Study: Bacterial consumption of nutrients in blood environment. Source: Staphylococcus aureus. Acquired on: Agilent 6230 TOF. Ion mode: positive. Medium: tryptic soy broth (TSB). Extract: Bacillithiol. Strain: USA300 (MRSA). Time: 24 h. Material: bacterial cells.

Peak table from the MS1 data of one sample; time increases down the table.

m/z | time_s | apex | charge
709.485 | 106 | 9.8e3 | -
329.295 | 106 | 9.3e3 | -
542.258 | 106 | 9.3e3 | -
341.229 | 106 | 7.9e3 | -
356.146 | 106 | 6.1e3 | -
151.045 | 107 | 5.0e4 | -
377.244 | 107 | 4.5e4 | -
191.158 | 107 | 9.0e3 | -
461.091 | 107 | 7.7e3 | -
363.210 | 107 | 7.3e3 | -
468.396 | 107 | 6.2e3 | -
645.265 | 108 | 3.3e4 | 1
308.131 | 108 | 1.7e4 | -
792.606 | 108 | 1.4e4 | -
615.265 | 108 | 1.0e4 | -
767.514 | 108 | 7.3e3 | -
739.450 | 108 | 6.9e3 | -
316.112 | 108 | 6.8e3 | -
226.075 | 109 | 3.4e4 | -
585.273 | 109 | 2.8e4 | 1
72.045 | 109 | 1.5e4 | -
393.221 | 109 | 1.5e4 | -
321.134 | 109 | 1.3e4 | -
1128.491 | 109 | 1.0e4 | -
789.370 | 109 | 1.0e4 | -
588.458 | 109 | 1.0e4 | -
762.561 | 109 | 9.2e3 | -
392.164 | 109 | 8.1e3 | -
520.339 | 109 | 7.9e3 | -
965.472 | 109 | 7.6e3 | -
299.131 | 109 | 7.4e3 | -
560.218 | 109 | 7.2e3 | -
839.355 | 109 | 5.8e3 | -
175.077 | 110 | 4.1e4 | -
257.121 | 110 | 4.0e4 | -
394.359 | 110 | 2.9e4 | 1
320.142 | 110 | 2.3e4 | -
395.167 | 110 | 1.4e4 | -
661.250 | 110 | 1.4e4 | -
1084.466 | 110 | 1.4e4 | -
290.143 | 110 | 1.3e4 | -
197.058 | 110 | 1.3e4 | -
492.307 | 110 | 1.2e4 | -
380.344 | 110 | 9.8e3 | -
587.280 | 110 | 9.5e3 | -
273.163 | 110 | 8.7e3 | -
424.369 | 110 | 7.9e3 | -
344.136 | 110 | 7.9e3 | -
312.123 | 111 | 5.4e4 | 1
199.076 | 111 | 2.8e4 | -
478.295 | 111 | 2.2e4 | -
309.125 | 111 | 2.1e4 | -
251.036 | 111 | 1.5e4 | -
320.226 | 111 | 1.1e4 | -
589.235 | 111 | 1.1e4 | -
386.155 | 111 | 9.6e3 | -
426.212 | 111 | 9.5e3 | -
588.255 | 111 | 9.5e3 | -
793.607 | 111 | 8.6e3 | -
319.244 | 111 | 6.1e3 | -
472.343 | 111 | 5.9e3 | -
453.156 | 112 | 3.4e4 | 1
171.052 | 112 | 2.4e4 | -
370.121 | 112 | 2.1e4 | -
281.153 | 112 | 1.8e4 | -
337.152 | 112 | 1.6e4 | -
260.135 | 112 | 1.4e4 | -
177.091 | 112 | 1.3e4 | -
921.446 | 112 | 1.1e4 | -
371.130 | 112 | 9.6e3 | -
458.384 | 112 | 8.3e3 | -
348.140 | 112 | 7.7e3 | -
1008.494 | 112 | 7.6e3 | -
78.055 | 112 | 7.2e3 | -
450.273 | 112 | 7.0e3 | -
555.237 | 112 | 6.8e3 | -
713.394 | 112 | 6.2e3 | -
454.208 | 112 | 5.9e3 | -
439.388 | 112 | 5.8e3 | -
311.129 | 113 | 4.7e4 | -
247.136 | 113 | 2.8e4 | -
395.174 | 113 | 1.1e4 | -
986.554 | 113 | 9.5e3 | -
469.203 | 113 | 9.1e3 | -
302.125 | 113 | 9.0e3 | -
388.252 | 113 | 9.0e3 | -
952.390 | 113 | 7.9e3 | -
1172.516 | 113 | 6.8e3 | -
319.148 | 113 | 6.4e3 | -
328.143 | 114 | 3.2e4 | -
225.105 | 114 | 2.3e4 | -
379.199 | 114 | 1.8e4 | -
251.077 | 114 | 1.2e4 | -
473.139 | 114 | 1.1e4 | -
286.100 | 114 | 1.0e4 | -
497.220 | 114 | 1.0e4 | -
596.373 | 114 | 1.0e4 | -
509.462 | 114 | 9.6e3 | -
703.458 | 114 | 8.6e3 | -
537.366 | 114 | 8.4e3 | -
84.044 | 114 | 8.1e3 | -
238.093 | 114 | 7.8e3 | -
230.128 | 114 | 6.6e3 | -
765.482 | 114 | 5.8e3 | -
143.083 | 115 | 4.9e4 | -
712.514 | 115 | 2.6e4 | 1
155.012 | 115 | 1.2e4 | -
744.342 | 115 | 1.2e4 | 1
614.490 | 115 | 7.4e3 | -
575.416 | 115 | 6.8e3 | -
413.217 | 115 | 6.6e3 | -
252.103 | 116 | 4.5e4 | -
201.126 | 116 | 3.0e4 | -
215.108 | 116 | 2.6e4 | -
266.100 | 116 | 2.6e4 | -
201.091 | 116 | 1.7e4 | -
363.089 | 116 | 1.5e4 | -
695.488 | 116 | 1.3e4 | 1
182.131 | 116 | 1.1e4 | -
339.153 | 116 | 8.9e3 | -
263.188 | 116 | 8.0e3 | -
431.237 | 116 | 7.0e3 | -
531.213 | 116 | 6.8e3 | -
231.128 | 117 | 3.5e4 | -
199.183 | 117 | 2.9e4 | -
266.158 | 117 | 1.7e4 | -
253.120 | 117 | 1.6e4 | -
341.113 | 117 | 1.5e4 | -
399.146 | 117 | 1.4e4 | -
310.144 | 117 | 1.4e4 | -
296.146 | 117 | 1.3e4 | -
538.522 | 117 | 1.3e4 | -
232.127 | 117 | 1.3e4 | -
355.144 | 117 | 1.1e4 | -
399.197 | 117 | 9.7e3 | -
245.132 | 117 | 9.2e3 | -
263.114 | 117 | 8.9e3 | -
257.151 | 117 | 8.1e3 | -
155.118 | 117 | 8.1e3 | -
129.103 | 118 | 5.4e4 | -
75.093 | 118 | 3.9e4 | -
133.121 | 118 | 3.2e4 | -
265.157 | 118 | 2.2e4 | -
571.230 | 118 | 1.5e4 | -
103.088 | 118 | 1.5e4 | -
996.415 | 118 | 1.3e4 | 1
964.469 | 118 | 1.2e4 | -
159.157 | 118 | 1.2e4 | -
209.155 | 118 | 8.8e3 | -
397.218 | 118 | 8.5e3 | -
441.228 | 118 | 8.4e3 | -
129.057 | 118 | 8.2e3 | -
426.216 | 118 | 8.2e3 | -
226.178 | 118 | 7.7e3 | -
487.163 | 119 | 3.2e4 | 1
377.244 | 119 | 3.0e4 | -
220.088 | 119 | 2.8e4 | -
163.129 | 119 | 2.2e4 | -
399.254 | 119 | 1.6e4 | -
152.064 | 119 | 1.2e4 | -
630.303 | 119 | 1.2e4 | -
293.184 | 119 | 1.2e4 | -
151.129 | 119 | 1.1e4 | -
284.171 | 119 | 9.5e3 | -
436.230 | 119 | 7.4e3 | -
368.129 | 120 | 1.5e4 | -
182.128 | 120 | 1.1e4 | -
344.230 | 120 | 9.3e3 | -
244.194 | 120 | 8.8e3 | -
427.197 | 120 | 8.1e3 | -
739.452 | 120 | 7.6e3 | -
305.248 | 120 | 6.5e3 | -
325.327 | 120 | 5.8e3 | -
151.099 | 121 | 2.3e4 | -
542.251 | 121 | 1.8e4 | -
320.105 | 121 | 1.8e4 | -
182.086 | 121 | 1.3e4 | -
371.226 | 121 | 1.1e4 | -
361.134 | 121 | 1.0e4 | -
297.295 | 121 | 6.5e3 | -
454.215 | 121 | 5.8e3 | -
165.069 | 122 | 2.5e4 | -
168.126 | 122 | 1.9e4 | -
306.117 | 122 | 1.7e4 | -
214.074 | 122 | 7.5e3 | -
536.287 | 122 | 7.1e3 | -
505.209 | 122 | 6.4e3 | -
265.098 | 123 | 4.1e4 | -
250.120 | 123 | 1.9e4 | -
192.092 | 123 | 1.6e4 | -
527.193 | 123 | 1.3e4 | -
90.057 | 123 | 1.3e4 | -
70.065 | 123 | 1.1e4 | -
297.143 | 123 | 1.0e4 | -
561.405 | 123 | 6.2e3 | -
512.421 | 123 | 5.8e3 | -
113.070 | 124 | 2.3e4 | -
280.144 | 124 | 1.5e4 | -
346.275 | 124 | 1.4e4 | -
457.201 | 124 | 1.3e4 | -
514.217 | 124 | 1.2e4 | -
284.109 | 124 | 9.8e3 | -
442.204 | 124 | 5.9e3 | -
519.340 | 125 | 1.3e4 | -
520.343 | 125 | 1.1e4 | -
356.298 | 125 | 6.8e3 | -
463.218 | 125 | 5.9e3 | -
485.182 | 126 | 2.1e4 | -
275.075 | 126 | 1.3e4 | -
254.113 | 126 | 9.3e3 | -
793.592 | 126 | 7.7e3 | -
381.214 | 126 | 7.1e3 | -
575.416 | 126 | 6.9e3 | -
525.236 | 127 | 9.7e3 | -
258.101 | 127 | 9.0e3 | -
333.202 | 127 | 6.9e3 | -
168.068 | 128 | 1.8e4 | -
425.171 | 128 | 1.3e4 | -
138.054 | 128 | 7.9e3 | -
432.282 | 128 | 7.7e3 | -
287.140 | 129 | 2.4e4 | -
360.099 | 129 | 2.1e4 | -
273.083 | 129 | 9.9e3 | -
273.172 | 129 | 6.8e3 | -
338.117 | 130 | 4.1e4 | -
448.210 | 130 | 2.9e4 | 1
558.376 | 130 | 1.9e4 | -
762.525 | 130 | 1.8e4 | 1
339.125 | 130 | 1.8e4 | -
257.229 | 130 | 1.3e4 | -
188.131 | 130 | 1.1e4 | -
56.050 | 130 | 9.4e3 | -
566.301 | 130 | 9.0e3 | -
793.606 | 130 | 7.0e3 | -
161.135 | 131 | 1.4e4 | -
277.123 | 131 | 1.4e4 | -
356.139 | 131 | 9.8e3 | -
174.080 | 131 | 9.4e3 | -
515.199 | 131 | 9.0e3 | -
466.237 | 131 | 8.5e3 | -
575.409 | 131 | 7.3e3 | -
195.127 | 132 | 4.3e4 | -
212.154 | 132 | 3.2e4 | -
448.252 | 132 | 1.9e4 | -
55.053 | 132 | 8.2e3 | -
560.417 | 132 | 6.5e3 | -
488.353 | 132 | 6.0e3 | -
457.184 | 133 | 2.1e4 | -
264.115 | 133 | 1.1e4 | -
408.251 | 133 | 1.0e4 | -
466.355 | 133 | 6.7e3 | -
471.113 | 134 | 1.4e4 | -
291.209 | 134 | 1.3e4 | -
201.093 | 134 | 1.2e4 | -
341.241 | 134 | 8.9e3 | -
151.129 | 135 | 9.5e3 | -
429.182 | 135 | 5.8e3 | -
171.045 | 136 | 2.7e4 | -
450.285 | 136 | 2.3e4 | -
266.117 | 136 | 1.6e4 | -
343.129 | 136 | 1.3e4 | -
198.072 | 136 | 1.2e4 | -
451.298 | 136 | 1.2e4 | -
391.294 | 136 | 9.3e3 | -
471.217 | 136 | 7.4e3 | -
197.153 | 136 | 5.8e3 | -
143.119 | 137 | 5.3e4 | -
112.999 | 137 | 2.5e4 | -
127.016 | 137 | 2.5e4 | -
451.205 | 137 | 1.2e4 | -
244.142 | 137 | 1.0e4 | -
367.163 | 137 | 8.6e3 | -
325.328 | 137 | 7.1e3 | -
71.050 | 137 | 7.0e3 | -
133.119 | 138 | 3.4e4 | -
238.098 | 138 | 3.2e4 | -
384.354 | 138 | 3.1e4 | -
511.208 | 138 | 2.8e4 | 1
538.508 | 138 | 2.5e4 | -
177.151 | 138 | 2.2e4 | -
165.146 | 138 | 1.5e4 | -
571.227 | 138 | 8.5e3 | -
449.199 | 138 | 7.4e3 | -
483.256 | 138 | 6.4e3 | -
403.217 | 138 | 6.2e3 | -
189.121 | 138 | 6.1e3 | -
767.158 | 139 | 4.3e4 | -
269.107 | 139 | 3.4e4 | 1
399.249 | 139 | 1.8e4 | -
180.055 | 139 | 8.8e3 | -
641.378 | 139 | 8.7e3 | -
217.195 | 139 | 8.4e3 | -
313.239 | 139 | 8.1e3 | -
727.525 | 139 | 7.9e3 | -
719.356 | 139 | 7.6e3 | -
479.275 | 139 | 6.7e3 | -
121.118 | 140 | 4.4e4 | -
163.129 | 140 | 2.9e4 | -
325.118 | 140 | 1.9e4 | -
372.255 | 140 | 1.8e4 | -
377.205 | 140 | 8.9e3 | -
575.217 | 140 | 8.9e3 | -
259.194 | 140 | 8.6e3 | -
83.059 | 140 | 8.5e3 | -
270.148 | 140 | 7.4e3 | -
733.491 | 140 | 6.2e3 | -
279.166 | 141 | 2.9e4 | -
73.066 | 141 | 2.8e4 | -
165.115 | 141 | 2.6e4 | -
280.269 | 141 | 1.7e4 | -
709.504 | 141 | 1.1e4 | -
465.250 | 141 | 7.7e3 | -
279.106 | 141 | 7.4e3 | -
722.503 | 141 | 6.1e3 | -
148.130 | 142 | 3.8e4 | -
135.110 | 142 | 1.4e4 | -
256.270 | 142 | 1.4e4 | -
140.105 | 142 | 1.4e4 | -
271.137 | 142 | 1.2e4 | -
459.323 | 142 | 5.9e3 | -
539.509 | 142 | 5.8e3 | -
166.108 | 142 | 5.8e3 | -
175.100 | 143 | 3.9e4 | -
185.089 | 143 | 2.3e4 | -
227.110 | 143 | 1.3e4 | -
478.212 | 143 | 1.1e4 | -
380.217 | 143 | 8.7e3 | -
308.107 | 143 | 7.4e3 | -
307.170 | 143 | 6.4e3 | -
459.317 | 143 | 6.3e3 | -
216.200 | 144 | 3.7e4 | -
355.123 | 144 | 3.0e4 | 1
561.215 | 144 | 2.1e4 | -
315.178 | 144 | 1.3e4 | -
257.159 | 144 | 8.9e3 | -
519.356 | 144 | 8.1e3 | -
690.482 | 144 | 7.9e3 | -
413.222 | 144 | 7.5e3 | -
297.294 | 144 | 7.1e3 | -
156.056 | 144 | 6.9e3 | -
333.307 | 144 | 6.4e3 | -
663.459 | 145 | 2.4e4 | -
315.126 | 145 | 2.0e4 | -
172.134 | 145 | 1.8e4 | -
726.527 | 145 | 1.6e4 | -
539.226 | 145 | 1.1e4 | -
296.156 | 145 | 9.4e3 | -
310.317 | 145 | 8.8e3 | -
381.211 | 145 | 8.1e3 | -
839.353 | 145 | 6.3e3 | -
293.188 | 145 | 6.3e3 | -
340.231 | 146 | 2.8e4 | -
204.104 | 146 | 1.6e4 | -
327.126 | 146 | 1.6e4 | -
439.190 | 146 | 1.1e4 | -
196.077 | 146 | 9.9e3 | -
808.510 | 146 | 7.8e3 | -
466.341 | 146 | 7.1e3 | -
721.498 | 146 | 6.8e3 | -
480.309 | 146 | 6.2e3 | -
218.207 | 146 | 6.0e3 | -
546.310 | 146 | 5.7e3 | -
162.148 | 147 | 2.1e4 | -
100.039 | 147 | 1.8e4 | -
494.201 | 147 | 1.7e4 | -
328.138 | 147 | 1.6e4 | -
187.093 | 147 | 1.5e4 | -
377.332 | 147 | 1.2e4 | -
280.166 | 147 | 8.6e3 | -
194.072 | 148 | 1.4e4 | -
93.091 | 148 | 9.6e3 | -
391.293 | 148 | 8.7e3 | -
760.498 | 148 | 8.0e3 | -
280.171 | 148 | 8.0e3 | -
451.209 | 148 | 7.0e3 | -
412.170 | 148 | 6.7e3 | -
502.268 | 148 | 5.8e3 | -
98.984 | 149 | 2.8e4 | -
366.161 | 149 | 2.5e4 | -
455.173 | 149 | 2.1e4 | -
520.416 | 149 | 1.8e4 | -
225.114 | 149 | 1.8e4 | -
664.460 | 149 | 1.2e4 | -
753.471 | 149 | 9.2e3 | -
467.236 | 149 | 8.5e3 | -
531.216 | 149 | 7.4e3 | -
495.213 | 149 | 6.9e3 | -
107.105 | 150 | 2.8e4 | -
350.149 | 150 | 2.0e4 | -
411.160 | 150 | 1.7e4 | -
182.131 | 150 | 1.2e4 | -
258.103 | 150 | 1.1e4 | -
305.249 | 150 | 7.5e3 | -
230.130 | 150 | 6.6e3 | -
363.310 | 150 | 6.5e3 | -
326.219 | 150 | 5.8e3 | -
403.221 | 150 | 5.8e3 | -
116.108 | 151 | 2.8e4 | -
387.145 | 151 | 2.5e4 | -
129.060 | 151 | 1.6e4 | -
